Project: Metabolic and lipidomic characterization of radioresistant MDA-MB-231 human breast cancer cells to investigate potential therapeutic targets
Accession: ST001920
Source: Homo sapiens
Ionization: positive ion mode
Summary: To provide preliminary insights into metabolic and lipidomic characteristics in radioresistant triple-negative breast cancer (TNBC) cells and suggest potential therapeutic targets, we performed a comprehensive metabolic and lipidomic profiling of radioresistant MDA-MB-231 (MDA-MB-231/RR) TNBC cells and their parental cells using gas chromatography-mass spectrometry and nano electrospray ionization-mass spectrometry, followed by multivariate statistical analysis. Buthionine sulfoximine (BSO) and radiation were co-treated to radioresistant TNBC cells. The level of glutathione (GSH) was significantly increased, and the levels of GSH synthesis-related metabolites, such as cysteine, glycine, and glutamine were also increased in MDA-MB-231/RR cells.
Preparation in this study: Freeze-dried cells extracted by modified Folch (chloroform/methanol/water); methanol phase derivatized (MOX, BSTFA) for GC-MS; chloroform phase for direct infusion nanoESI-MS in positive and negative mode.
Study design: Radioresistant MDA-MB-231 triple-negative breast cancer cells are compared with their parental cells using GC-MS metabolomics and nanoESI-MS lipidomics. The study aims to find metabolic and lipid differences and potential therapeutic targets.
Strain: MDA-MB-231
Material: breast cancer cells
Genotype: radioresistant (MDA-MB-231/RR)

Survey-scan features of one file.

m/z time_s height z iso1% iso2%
564.3 76 2.5e4 - - -
522.1 76 2.2e4 - - -
985.5 76 2.1e4 - - -
735.5 76 2.1e4 - - -
480.6 76 2.0e4 - - -
1038.3 76 1.7e4 - - -
485.0 76 1.7e4 - - -
762.1 76 3.2e4 - - -
823.0 76 2.9e4 - - -
532.4 76 2.8e4 - - -
641.6 76 2.5e4 1 59 -
645.1 76 2.1e4 - - -
831.4 76 2.0e4 - - -
1033.6 76 2.0e4 - - -
722.3 76 1.8e4 - - -
590.6 76 1.7e4 - - -
774.1 76 1.7e4 - - -
805.1 76 3.2e4 1 68 -
808.6 76 3.0e4 - - -
608.6 76 2.8e4 - - -
706.5 76 2.6e4 - - -
835.6 76 2.0e4 1 83 -
813.5 76 1.9e4 - - -
750.3 76 1.9e4 - - -
639.1 76 1.8e4 - - -
960.2 76 1.7e4 1 85 -
612.5 77 2.1e4 - - -
777.2 77 2.0e4 - - -
687.4 77 1.8e4 - - -
1041.2 77 1.8e4 - - -
828.2 77 1.8e4 - - -
983.4 77 1.7e4 - - -
721.4 77 3.1e4 - - -
746.9 77 2.7e4 - - -
776.3 77 2.3e4 - - -
577.9 77 2.2e4 - - -
537.1 77 2.0e4 - - -
897.7 77 1.8e4 - - -
597.1 77 1.7e4 - - -
832.6 77 2.8e4 - - -
578.0 77 2.5e4 - - -
595.9 77 2.3e4 - - -
772.7 77 2.0e4 - - -
1056.4 77 2.0e4 - - -
1039.2 77 1.9e4 - - -
796.6 77 1.7e4 - - -
627.4 77 2.0e4 - - -
1027.8 77 2.0e4 - - -
824.1 77 2.0e4 - - -
733.5 77 3.5e4 - - -
814.8 77 2.9e4 - - -
585.0 77 2.4e4 - - -
623.2 77 1.8e4 - - -
480.8 77 1.7e4 - - -
1086.9 77 1.7e4 - - -
508.6 77 2.8e4 - - -
806.5 77 2.5e4 1 54 -
748.3 77 2.5e4 1 51 -
703.7 77 2.3e4 - - -
580.0 77 2.3e4 - - -
809.6 77 2.2e4 - - -
895.4 77 2.1e4 - - -
1033.7 77 2.0e4 - - -
985.4 77 1.9e4 - - -
792.6 77 1.9e4 - - -
1054.5 77 1.8e4 - - -
789.7 77 3.2e4 - - -
624.1 77 2.4e4 - - -
744.4 77 2.4e4 - - -
796.1 77 2.4e4 - - -
896.6 77 2.1e4 1 68 -
606.9 77 2.1e4 - - -
639.6 77 1.9e4 - - -
808.1 77 1.7e4 - - -
835.0 77 2.5e4 - - -
752.4 77 2.3e4 - - -
828.9 77 1.8e4 - - -
810.5 77 2.8e4 - - -
613.0 77 2.6e4 - - -
781.7 77 1.8e4 - - -
1033.1 77 1.8e4 - - -
829.8 77 1.8e4 1 84 -
684.1 77 1.8e4 - - -
564.4 77 1.7e4 - - -
1072.4 77 1.7e4 - - -
608.0 78 2.7e4 - - -
812.5 78 2.2e4 - - -
795.4 78 2.0e4 - - -
791.4 78 1.9e4 - - -
840.5 78 1.9e4 - - -
831.7 78 1.8e4 - - -
1019.9 78 1.7e4 - - -
1032.6 78 1.7e4 - - -
768.4 78 3.3e4 - - -
704.6 78 2.2e4 1 71 -
685.0 78 2.0e4 - - -
813.9 78 2.0e4 - - -
1042.7 78 1.9e4 - - -
623.1 78 2.4e4 - - -
808.8 78 2.1e4 - - -
